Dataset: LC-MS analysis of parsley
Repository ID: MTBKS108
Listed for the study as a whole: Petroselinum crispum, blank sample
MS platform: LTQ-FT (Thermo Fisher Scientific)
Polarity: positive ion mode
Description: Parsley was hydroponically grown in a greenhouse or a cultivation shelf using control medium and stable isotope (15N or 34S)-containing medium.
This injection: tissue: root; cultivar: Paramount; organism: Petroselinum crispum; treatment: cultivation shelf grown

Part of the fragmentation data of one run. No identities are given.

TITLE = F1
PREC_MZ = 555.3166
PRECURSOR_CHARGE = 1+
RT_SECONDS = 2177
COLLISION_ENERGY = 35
177.062 5
234.090 29
305.223 92
509.035 4
537.426 100

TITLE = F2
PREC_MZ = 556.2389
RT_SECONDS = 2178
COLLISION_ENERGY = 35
177.031 5
234.125 27
235.068 5
305.212 100
306.337 18
341.166 14
537.469 91
538.481 32

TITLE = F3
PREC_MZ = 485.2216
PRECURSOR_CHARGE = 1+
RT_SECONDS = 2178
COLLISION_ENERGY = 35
144.977 8
146.999 43
163.032 18
176.816 6
286.237 6
302.965 9
305.075 31
309.097 22
320.383 34
321.068 72
338.878 100
449.096 10
466.425 26
467.238 24

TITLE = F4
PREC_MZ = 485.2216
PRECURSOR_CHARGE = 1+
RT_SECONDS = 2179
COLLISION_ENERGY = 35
147.114 38
147.990 18
306.272 32
320.285 27
321.011 100
321.903 68
324.020 63
335.115 24
338.831 39
339.792 50
449.993 18
467.228 29
468.295 79
469.676 18

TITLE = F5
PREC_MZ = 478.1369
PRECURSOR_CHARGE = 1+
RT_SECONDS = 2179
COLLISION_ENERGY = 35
166.005 12
183.977 4
212.066 100
230.080 33
236.108 5
254.193 4
316.161 8
374.211 7
392.230 22
398.176 6
416.326 6
434.325 28
442.217 6
460.204 16

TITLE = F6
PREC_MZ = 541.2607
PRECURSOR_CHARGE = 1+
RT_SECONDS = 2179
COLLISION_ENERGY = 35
438.331 47
456.213 100

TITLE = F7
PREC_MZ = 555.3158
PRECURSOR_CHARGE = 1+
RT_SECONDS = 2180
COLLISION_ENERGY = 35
177.054 4
234.214 30
305.314 100
509.051 5
537.433 99

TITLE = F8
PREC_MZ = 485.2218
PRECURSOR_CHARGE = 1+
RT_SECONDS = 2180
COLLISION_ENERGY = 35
144.959 9
146.928 38
163.005 12
303.037 9
305.195 36
308.045 6
308.895 29
320.205 12
320.845 100
322.983 8
335.287 7
338.932 90
466.430 10
467.303 18

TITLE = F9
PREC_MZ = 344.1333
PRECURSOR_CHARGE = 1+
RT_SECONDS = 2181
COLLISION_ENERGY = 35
146.982 72
164.991 100
180.039 12
181.906 10
309.112 15

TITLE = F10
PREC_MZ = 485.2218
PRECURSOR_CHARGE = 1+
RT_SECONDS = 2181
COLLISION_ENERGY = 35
147.090 29
162.808 36
306.054 42
308.717 40
321.297 79
322.197 55
335.199 38
338.971 55
340.047 49
449.484 20
450.466 22
467.350 34
468.363 100
477.073 31

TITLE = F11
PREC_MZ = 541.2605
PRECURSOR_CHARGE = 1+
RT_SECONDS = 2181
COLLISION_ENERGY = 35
438.348 45
456.205 100

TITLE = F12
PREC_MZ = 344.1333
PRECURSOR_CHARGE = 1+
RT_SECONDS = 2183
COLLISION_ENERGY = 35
146.985 69
164.962 100
180.092 13
181.968 8
309.003 17

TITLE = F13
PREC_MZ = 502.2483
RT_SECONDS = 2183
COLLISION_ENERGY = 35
466.271 32
484.211 100

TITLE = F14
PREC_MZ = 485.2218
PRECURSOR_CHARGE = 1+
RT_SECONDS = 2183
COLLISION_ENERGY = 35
147.109 8
306.784 8
307.878 6
321.161 6
322.846 12
324.384 6
325.181 100
335.185 8
340.097 6
341.054 9
358.245 30
441.190 17
468.360 22
469.307 22

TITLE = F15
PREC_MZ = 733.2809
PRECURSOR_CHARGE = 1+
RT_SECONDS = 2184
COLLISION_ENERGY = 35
244.196 12
271.106 7
313.312 13
331.297 56
446.316 5
463.437 26
513.177 13
566.308 5
584.515 7
601.410 16
676.308 11
689.259 6
715.240 7
716.404 100

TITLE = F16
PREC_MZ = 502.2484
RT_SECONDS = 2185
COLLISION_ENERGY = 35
466.169 30
484.212 100

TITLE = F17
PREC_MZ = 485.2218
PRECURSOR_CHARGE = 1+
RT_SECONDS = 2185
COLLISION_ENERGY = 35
309.366 5
325.223 100
336.354 5
339.363 9
340.063 7
340.858 6
358.146 25
423.166 6
441.340 5
451.315 6
468.407 11
469.306 27
470.385 7
478.028 10

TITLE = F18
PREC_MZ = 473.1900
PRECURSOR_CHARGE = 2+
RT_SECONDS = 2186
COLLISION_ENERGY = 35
182.146 7
195.095 4
212.134 5
367.643 6
407.996 4
416.400 17
441.594 7
450.426 27
456.125 41
456.812 12
464.677 100
764.359 4

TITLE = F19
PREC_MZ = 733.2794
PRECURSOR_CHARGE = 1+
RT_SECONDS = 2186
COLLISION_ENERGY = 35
244.163 5
271.227 6
295.180 4
313.319 16
331.297 34
445.517 4
463.390 28
513.283 6
601.498 8
676.458 11
715.330 10
716.435 100

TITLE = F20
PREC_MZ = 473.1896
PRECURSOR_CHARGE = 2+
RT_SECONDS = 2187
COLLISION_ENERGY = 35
182.103 6
195.104 4
367.845 8
416.431 18
441.660 7
450.441 29
456.108 45
456.830 10
464.582 100
465.431 9

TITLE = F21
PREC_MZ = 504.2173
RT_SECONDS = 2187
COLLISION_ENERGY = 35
335.261 8
341.095 5
374.174 5
375.238 20
420.480 4
458.370 5
460.298 4
468.121 55
468.958 6
472.236 11
484.525 7
485.447 31
486.335 100
487.426 6

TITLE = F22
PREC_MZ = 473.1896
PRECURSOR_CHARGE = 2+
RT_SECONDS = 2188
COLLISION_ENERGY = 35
182.028 5
195.211 6
212.187 4
367.975 8
416.465 17
441.369 4
442.068 4
450.461 29
455.623 10
456.244 26
457.031 14
464.560 100
465.393 19
764.342 4

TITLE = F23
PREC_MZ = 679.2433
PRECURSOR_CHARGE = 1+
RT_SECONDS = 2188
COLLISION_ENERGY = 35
385.227 46
493.232 26
517.407 100
526.298 25
539.599 26
546.399 32
549.291 21
603.004 26
611.895 21
634.798 25
646.068 35
658.548 36
661.035 55
664.982 26

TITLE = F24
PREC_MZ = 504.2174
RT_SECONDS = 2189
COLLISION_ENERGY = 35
263.258 7
324.049 5
335.254 10
356.745 6
366.153 6
375.165 15
460.322 6
467.311 9
468.305 28
474.898 8
485.344 15
486.277 100
487.188 15
494.759 6

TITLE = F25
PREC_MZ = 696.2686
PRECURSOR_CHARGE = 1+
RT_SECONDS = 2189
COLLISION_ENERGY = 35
233.061 8
260.993 7
310.280 9
386.313 6
389.426 8
407.363 100
408.421 19
504.419 5
522.417 5
534.314 4
661.165 14
677.030 4
677.907 6

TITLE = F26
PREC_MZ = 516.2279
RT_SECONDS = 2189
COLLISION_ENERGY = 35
231.104 42
248.909 26
283.142 37
302.924 17
305.077 38
337.020 18
387.317 18
389.211 31
406.259 18
407.082 71
424.825 100
443.441 17
472.385 64
498.489 13

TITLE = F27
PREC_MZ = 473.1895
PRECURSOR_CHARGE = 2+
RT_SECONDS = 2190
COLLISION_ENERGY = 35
182.059 8
195.083 5
367.844 8
408.021 5
416.432 18
435.497 4
441.623 8
442.375 5
450.265 21
450.935 9
456.114 34
456.901 17
464.610 100
465.389 27

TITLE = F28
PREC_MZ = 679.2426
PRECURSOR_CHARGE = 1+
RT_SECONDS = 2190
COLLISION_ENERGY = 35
367.246 30
385.143 100
460.877 28
470.880 54
503.338 33
510.797 43
517.473 47
532.214 43
547.311 49
581.262 83
598.011 33
635.171 35
660.431 48
661.386 76

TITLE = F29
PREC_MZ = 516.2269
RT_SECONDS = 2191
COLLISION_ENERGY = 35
231.010 60
248.905 33
283.195 56
303.162 17
304.909 68
337.108 28
387.273 17
389.106 42
406.921 100
424.394 26
425.008 90
443.419 22
472.342 45
498.102 18

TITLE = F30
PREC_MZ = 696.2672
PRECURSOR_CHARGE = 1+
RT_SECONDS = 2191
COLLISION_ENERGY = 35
233.163 8
261.042 10
386.182 7
407.297 100
408.428 16
522.354 4
533.890 6
534.498 6
661.262 8
677.460 7
678.481 5
